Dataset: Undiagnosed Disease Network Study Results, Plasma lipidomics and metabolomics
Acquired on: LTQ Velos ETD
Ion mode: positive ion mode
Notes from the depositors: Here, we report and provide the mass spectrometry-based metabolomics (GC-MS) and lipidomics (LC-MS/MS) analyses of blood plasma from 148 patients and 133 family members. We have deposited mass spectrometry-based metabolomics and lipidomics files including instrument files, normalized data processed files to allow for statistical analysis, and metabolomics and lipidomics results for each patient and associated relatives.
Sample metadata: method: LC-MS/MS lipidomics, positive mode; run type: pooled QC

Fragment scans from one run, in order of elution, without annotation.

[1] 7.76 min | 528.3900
m/z (Th)	norm. int.
104.1067	41
184.0730	100
510.3820	11
528.3925	36

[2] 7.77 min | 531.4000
m/z (Th)	norm. int.
104.1067	47
105.1099	13
184.0731	100
185.0767	34
186.0775	21
512.3920	6
513.3942	16
531.4045	66

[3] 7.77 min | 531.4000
m/z (Th)	norm. int.
184.0613	35
185.0676	11
186.0311	5
511.7334	8
512.4318	97
513.4073	100

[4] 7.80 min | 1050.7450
m/z (Th)	norm. int.
104.1067	57
184.0731	100
504.3446	9
511.3880	9
522.3553	46
523.3581	9
529.3984	48
530.4019	9

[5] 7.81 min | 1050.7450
m/z (Th)	norm. int.
504.3499	14
511.4042	15
522.3680	100
529.3358	100
536.3555	7
543.4366	6
625.4373	39
632.5231	39

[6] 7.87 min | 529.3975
m/z (Th)	norm. int.
104.1066	37
105.1098	8
184.0730	100
185.0766	21
512.3912	10

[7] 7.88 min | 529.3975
m/z (Th)	norm. int.
184.0942	28
185.1135	5
511.5034	41
512.4672	100

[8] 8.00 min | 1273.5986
m/z (Th)	norm. int.
116.8939	5
127.0821	5
282.7253	5
295.3253	4
305.8881	6
330.1169	5
393.0833	10
525.1813	22
578.0504	6
581.2407	100
596.0836	5
619.4529	5
619.9031	5
637.3060	24
642.6377	5
682.3596	4
697.8031	6
904.2432	5
1119.1196	6

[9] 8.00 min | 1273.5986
m/z (Th)	norm. int.
525.1854	11
581.2490	38
637.3447	100

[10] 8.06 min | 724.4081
m/z (Th)	norm. int.
298.1302	27
311.1790	20
433.2786	21
441.4141	24
492.4366	24
546.4250	24
582.7563	21
593.3738	22
594.5953	24
636.4572	43
637.3732	26
638.3554	49
639.5073	19
663.6694	23
664.5293	23
675.3980	23
682.0065	25
689.6089	29
690.6904	22
706.2809	100
707.3431	82
716.0950	22

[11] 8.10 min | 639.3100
m/z (Th)	norm. int.
393.0856	4
394.0888	8
395.0910	7
526.1824	14
527.1855	29
582.2450	23
583.2479	100
639.3101	17

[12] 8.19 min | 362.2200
m/z (Th)	norm. int.
97.1219	19
99.0848	14
101.1027	15
111.0964	10
123.1635	9
157.0649	17
181.1560	5
215.0945	4
219.1918	5
232.2218	8
243.0310	5
285.1755	7
302.2209	6
303.2608	4
327.2612	10
343.3151	8
344.2880	27
345.2088	100

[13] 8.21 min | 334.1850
m/z (Th)	norm. int.
97.1174	32
99.1316	22
101.1373	39
109.1467	18
111.1303	12
113.1188	23
115.1298	19
123.1323	17
131.1652	11
149.1092	18
157.1661	19
165.1969	11
167.1539	14
169.0922	31
171.0472	31
203.2405	11
215.2444	17
290.1399	13
298.3332	9
299.2134	20
316.1441	75
317.1617	100

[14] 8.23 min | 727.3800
m/z (Th)	norm. int.
369.1814	13
557.2037	5
613.2677	45
669.3300	100
727.3828	29

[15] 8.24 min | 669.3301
m/z (Th)	norm. int.
181.0259	22
245.0935	8
283.1093	12
313.1196	33
369.1819	100
501.1434	4
557.2061	54
613.2686	79
669.3306	31

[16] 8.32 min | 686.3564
m/z (Th)	norm. int.
431.2391	5
468.2957	5
556.4083	5
565.3884	4
626.4874	8
627.4840	7
628.4658	7
650.5589	4
651.5530	17
667.6392	6
668.7197	29
669.5288	100

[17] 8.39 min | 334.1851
m/z (Th)	norm. int.
97.0054	26
101.0738	23
109.1010	15
111.1410	16
113.1167	15
115.0601	21
123.1389	15
131.0977	10
141.0348	8
149.0512	13
157.0160	15
167.1449	13
169.0075	23
204.1837	11
215.0988	18
243.0705	8
257.1176	7
274.2718	16
298.2400	7
299.1534	16
316.2125	69
317.1909	100

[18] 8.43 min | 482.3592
m/z (Th)	norm. int.
104.1080	82
283.2392	9
325.2806	8
350.9792	6
352.2145	5
401.2333	15
421.2597	14
422.3889	7
423.2884	6
424.2778	4
463.5368	10
464.4167	26
465.3705	100

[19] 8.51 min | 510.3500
m/z (Th)	norm. int.
104.1292	5
105.1266	5
184.0932	26
492.4260	100
493.4079	11

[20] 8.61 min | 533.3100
m/z (Th)	norm. int.
255.1720	4
343.1778	4
391.4621	5
401.2629	6
403.2499	19
419.2304	6
433.3508	6
445.2898	15
456.3795	4
459.3047	6
471.4518	6
473.1989	27
475.3258	11
487.4828	8
489.3351	8
497.4171	18
498.3240	12
514.5644	15
515.4620	100
516.3323	21
521.8989	6
524.9059	42

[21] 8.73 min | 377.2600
m/z (Th)	norm. int.
99.0536	7
133.1273	7
157.1448	5
158.1892	6
177.1435	8
195.1096	25
223.1116	6
251.2074	4
263.2365	6
289.2582	17
303.2858	5
307.3086	5
317.1873	16
319.1904	18
331.2906	11
333.3339	7
335.2521	5
341.3012	10
342.2429	7
349.2782	7
359.2470	100
360.1736	27

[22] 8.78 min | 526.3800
m/z (Th)	norm. int.
104.1067	4
184.0730	100
185.0766	38
186.0774	26
199.1325	4
508.3666	5
526.3810	16

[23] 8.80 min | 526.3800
m/z (Th)	norm. int.
184.0862	85
185.0851	32
186.0769	19
507.4598	37
508.4401	100
509.4194	8

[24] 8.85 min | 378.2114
m/z (Th)	norm. int.
97.0810	41
99.0269	51
101.0856	28
113.0796	39
115.0939	49
121.1398	14
123.0427	22
125.1370	17
139.0396	22
141.1378	23
155.1208	17
157.1270	53
171.1477	13
248.0484	46
318.2529	32
319.2286	22
332.2337	14
342.9305	34
359.2899	26
360.2827	100
361.2818	75
363.2213	14

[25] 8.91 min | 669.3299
m/z (Th)	norm. int.
181.0259	18
245.0935	7
283.1093	12
313.1197	31
369.1821	100
557.2061	58
613.2687	95
669.3306	44

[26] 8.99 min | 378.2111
m/z (Th)	norm. int.
97.1042	30
99.0795	44
101.0305	23
111.0976	24
115.1387	28
123.1003	27
137.1205	11
141.0340	27
142.1503	15
155.1653	12
157.0646	47
159.1255	11
181.1041	9
184.9177	8
248.2547	30
290.2482	10
320.1924	19
332.3369	8
334.2974	9
343.1878	22
360.3557	100
361.2547	86

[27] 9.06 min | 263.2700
m/z (Th)	norm. int.
132.1591	100
245.2050	34

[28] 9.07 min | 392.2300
m/z (Th)	norm. int.
97.1148	21
99.0608	25
109.1052	15
111.0336	14
115.0741	13
141.0188	11
149.0735	21
150.0661	11
157.0894	21
195.0917	18
249.2528	10
279.2110	20
280.2338	20
329.2724	17
332.2878	16
341.2072	12
346.2982	10
356.3579	14
357.1682	26
373.3257	27
374.3008	97
375.1820	100

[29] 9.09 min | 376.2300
m/z (Th)	norm. int.
95.0676	5
99.0426	33
109.1160	7
113.0438	12
115.0416	8
123.0892	9
124.9439	6
139.1471	5
141.0828	6
157.0366	57
169.0779	5
171.1867	5
246.2431	4
299.2518	9
313.1486	6
316.0834	11
317.2767	4
325.2661	5
341.2094	36
357.3491	9
358.4335	41
359.1935	100

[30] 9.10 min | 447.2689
m/z (Th)	norm. int.
97.1087	11
99.0808	17
113.0397	15
115.1295	15
123.1014	15
125.0452	17
141.1363	23
157.1735	13
163.0488	15
169.1063	19
181.1142	10
267.3214	10
289.1059	12
290.1785	15
311.3271	19
312.3047	20
318.2425	25
371.3093	13
413.3228	21
429.4227	16
430.3759	55
431.2661	100

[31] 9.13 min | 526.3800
m/z (Th)	norm. int.
104.1067	41
105.1099	12
184.0731	100
185.0767	37
186.0774	22
507.3631	4
508.3661	10
526.3761	25

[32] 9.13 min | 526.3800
m/z (Th)	norm. int.
184.0695	22
185.0850	7
507.4439	100
508.3290	34

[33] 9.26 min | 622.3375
m/z (Th)	norm. int.
481.4634	7
503.2523	8
506.3537	11
562.3798	100
563.3057	16
603.5601	5
604.5044	29
605.4889	8
613.2188	6

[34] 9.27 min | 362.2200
m/z (Th)	norm. int.
95.0870	7
97.0589	13
99.1039	21
101.0543	12
111.1158	8
113.0443	20
123.1268	10
141.1766	6
157.1964	15
181.2312	5
232.2355	5
243.2263	7
281.7113	6
285.2811	4
302.3765	9
316.7013	5
326.2268	6
327.2692	10
344.3449	39
345.2227	100
352.8712	4

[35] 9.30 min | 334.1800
m/z (Th)	norm. int.
97.1120	26
99.0388	13
109.0589	13
113.1067	19
115.1250	20
123.1049	9
141.1773	10
149.0944	8
153.1739	9
155.1333	9
157.1734	21
167.1013	19
169.1293	23
171.1173	26
204.2036	8
215.1369	23
274.2287	16
288.3090	9
299.2460	11
306.3647	8
316.2700	40
317.2332	100

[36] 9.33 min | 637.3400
m/z (Th)	norm. int.
165.0307	13
241.0619	7
297.1246	11
353.1870	100
525.2186	25
581.2802	100
637.3405	100

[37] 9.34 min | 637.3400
m/z (Th)	norm. int.
353.1903	11
525.2311	5
581.2907	100
637.3333	25

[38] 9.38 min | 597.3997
m/z (Th)	norm. int.
219.1588	100
524.3420	4
579.5928	15
580.4172	19

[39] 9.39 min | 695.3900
m/z (Th)	norm. int.
123.0415	6
353.1852	5
581.2784	17
637.3402	100
695.3938	41

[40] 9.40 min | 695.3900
m/z (Th)	norm. int.
635.4908	6
637.3392	100
677.5527	7

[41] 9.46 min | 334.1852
m/z (Th)	norm. int.
97.0205	40
99.1151	14
101.0747	38
111.0529	12
113.1397	20
115.1352	20
123.1232	17
141.0835	10
149.1291	20
157.0164	24
165.1629	9
167.1469	13
169.0458	30
171.1904	19
183.1890	9
215.1684	24
257.2268	10
274.1806	17
299.1445	29
306.2133	10
316.1700	81
317.1456	100

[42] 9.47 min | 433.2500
m/z (Th)	norm. int.
319.2388	4
321.0226	6
333.2771	5
345.2376	5
373.2958	14
375.2993	9
387.3796	8
389.4198	5
397.4230	7
398.3014	6
405.2869	6
414.4234	10
415.3585	100
416.2723	48

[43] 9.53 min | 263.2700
m/z (Th)	norm. int.
132.1138	100
245.2160	37

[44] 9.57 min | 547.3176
m/z (Th)	norm. int.
303.1400	5
309.2167	9
335.2058	4
361.2672	6
377.2879	4
389.2786	4
417.3407	15
447.3189	5
459.3266	10
473.3970	6
485.3665	7
486.5808	7
487.3392	41
488.4204	17
489.3735	14
503.5345	7
511.4224	10
512.4018	10
528.5090	32
529.3965	100
530.2887	43
538.2386	5

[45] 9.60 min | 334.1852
m/z (Th)	norm. int.
97.1117	26
99.1114	20
101.0757	31
109.1460	21
111.1361	13
113.1004	24
115.1005	28
123.1298	11
131.1020	10
141.1770	7
149.1898	21
157.1690	17
167.1018	14
169.1402	35
171.1689	25
215.1189	13
243.1635	9
274.2418	17
276.1925	8
299.1853	23
316.2630	61
317.1477	100

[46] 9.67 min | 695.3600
m/z (Th)	norm. int.
395.1509	18
413.1168	20
423.1467	25
453.2570	18
467.2234	19
507.4136	20
521.3291	27
533.3419	19
549.2946	18
565.4163	46
581.2935	18
597.2317	21
607.3968	25
619.4207	27
621.4010	23
635.4562	67
637.4754	55
651.3812	25
659.5403	30
677.4307	100
678.5333	20
686.6015	18

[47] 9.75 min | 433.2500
m/z (Th)	norm. int.
123.0702	6
165.1237	4
303.1957	5
319.2839	4
321.0862	8
323.0240	4
333.1640	5
345.2524	7
361.2436	6
373.1798	16
375.2873	8
387.3668	8
389.3082	4
397.3306	13
398.3166	4
414.4781	9
415.3565	100
416.2142	46

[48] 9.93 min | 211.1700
m/z (Th)	norm. int.
97.0846	5
147.1317	11
151.1032	8
169.1076	4
175.1463	43
193.1517	100

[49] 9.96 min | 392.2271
m/z (Th)	norm. int.
99.0889	19
101.0520	11
109.0997	12
113.0744	27
115.1043	16
123.0886	11
125.0707	12
136.9658	13
141.0540	10
149.0536	27
157.0843	29
167.1023	10
195.2135	10
262.2345	14
279.1602	17
280.2282	25
332.2850	19
356.3929	18
357.1776	37
373.3623	20
374.2716	100
375.1718	92

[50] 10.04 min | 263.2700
m/z (Th)	norm. int.
132.1591	100
245.1967	33

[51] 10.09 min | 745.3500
m/z (Th)	norm. int.
123.0413	17
133.0862	15
137.0569	12
181.0837	14
184.0728	51
195.0986	15
197.0792	11
237.1111	8
239.1287	5
251.1297	7
253.1048	7
253.1395	5
309.1660	5
311.1468	5
313.3816	5
369.1826	5
387.1456	10
575.1773	7
631.2336	63
655.7344	6
687.2952	100
688.2920	5

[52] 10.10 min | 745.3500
m/z (Th)	norm. int.
184.1204	4
557.4348	5
615.3461	11
647.3232	5
685.4334	9
687.3236	100
726.7261	10
727.5329	50
728.6176	16

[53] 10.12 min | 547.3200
m/z (Th)	norm. int.
309.3128	5
361.3268	6
417.3022	22
433.2778	8
435.3900	5
441.0241	5
447.3322	7
459.1848	13
470.2513	5
473.3687	8
485.4031	6
487.3845	26
488.4310	8
489.3349	17
501.3494	10
503.1862	16
511.6116	13
512.2770	9
515.1793	7
528.5958	37
529.4275	100
530.3181	45

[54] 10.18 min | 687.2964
m/z (Th)	norm. int.
198.9918	20
331.0855	23
387.1477	66
519.1086	15
575.1708	78
631.2335	100
687.2947	24

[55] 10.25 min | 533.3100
m/z (Th)	norm. int.
279.1963	4
343.2152	6
363.3017	5
391.3801	4
403.2352	14
417.3112	6
419.3432	4
431.4627	5
433.3516	6
445.4647	6
457.3178	6
473.2385	26
474.3630	7
475.2700	8
487.3206	7
489.3509	5
497.4594	18
498.3830	11
514.5168	11
515.4153	100
516.3165	22
524.7628	25

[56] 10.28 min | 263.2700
m/z (Th)	norm. int.
132.1353	100
245.1985	27

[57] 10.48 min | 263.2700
m/z (Th)	norm. int.
132.1165	100
245.1781	28

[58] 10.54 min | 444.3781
m/z (Th)	norm. int.
283.2643	6
311.3456	8
313.1888	5
367.2666	5
369.4568	4
370.2892	4
384.2027	6
385.1032	5
398.4630	5
399.2263	4
409.2004	19
426.1870	27
427.2304	100
444.3769	54

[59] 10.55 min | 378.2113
m/z (Th)	norm. int.
95.0997	19
99.0622	67
101.0671	37
109.1289	15
111.1095	44
113.0258	50
114.9370	55
123.1007	36
139.1592	28
141.0423	28
157.0678	40
159.0970	20
169.1419	12
231.0948	14
248.2113	55
290.1076	14
318.1173	35
332.3197	13
342.2702	15
343.2541	19
360.3514	92
361.1671	100

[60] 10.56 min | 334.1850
m/z (Th)	norm. int.
97.0691	25
99.0722	14
100.9962	30
109.1488	17
110.9963	9
115.0571	19
149.1309	13
157.1016	20
167.1018	25
169.0998	26
171.0720	21
187.2034	7
204.2545	7
215.2070	10
257.1835	8
276.1950	7
293.0946	6
298.2770	7
299.2354	19
306.2884	10
316.2202	73
317.1777	100

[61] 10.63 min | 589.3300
m/z (Th)	norm. int.
95.0852	46
97.0640	55
99.0436	39
113.0588	39
115.0177	28
123.0410	100
137.0580	40
157.0866	30
167.0713	29
181.0830	42
195.0982	61
197.0786	53
223.0970	30
253.0984	28
253.1439	36
255.1190	62
260.7505	29
270.2414	31
319.2219	42
344.3683	28
454.3345	30

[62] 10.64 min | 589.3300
m/z (Th)	norm. int.
267.2295	8
285.0729	8
357.0850	6
383.2463	8
401.3132	9
403.3496	7
415.3359	9
416.3911	7
447.3356	8
459.2933	37
485.3950	6
495.3706	6
501.3882	20
513.3362	12
515.3884	8
529.1929	32
531.4504	22
553.3511	15
554.2736	14
570.5297	15
571.4648	100
572.3375	26

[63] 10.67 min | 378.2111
m/z (Th)	norm. int.
95.0736	21
99.1182	50
109.1358	12
111.1113	32
113.0623	42
115.1525	43
123.1442	26
141.1710	31
142.1030	15
153.1860	9
155.1452	10
157.1278	40
169.0371	12
248.1451	37
289.2906	10
290.2541	23
315.0674	12
318.2095	29
343.1967	22
359.1676	15
360.3624	100
361.1688	57
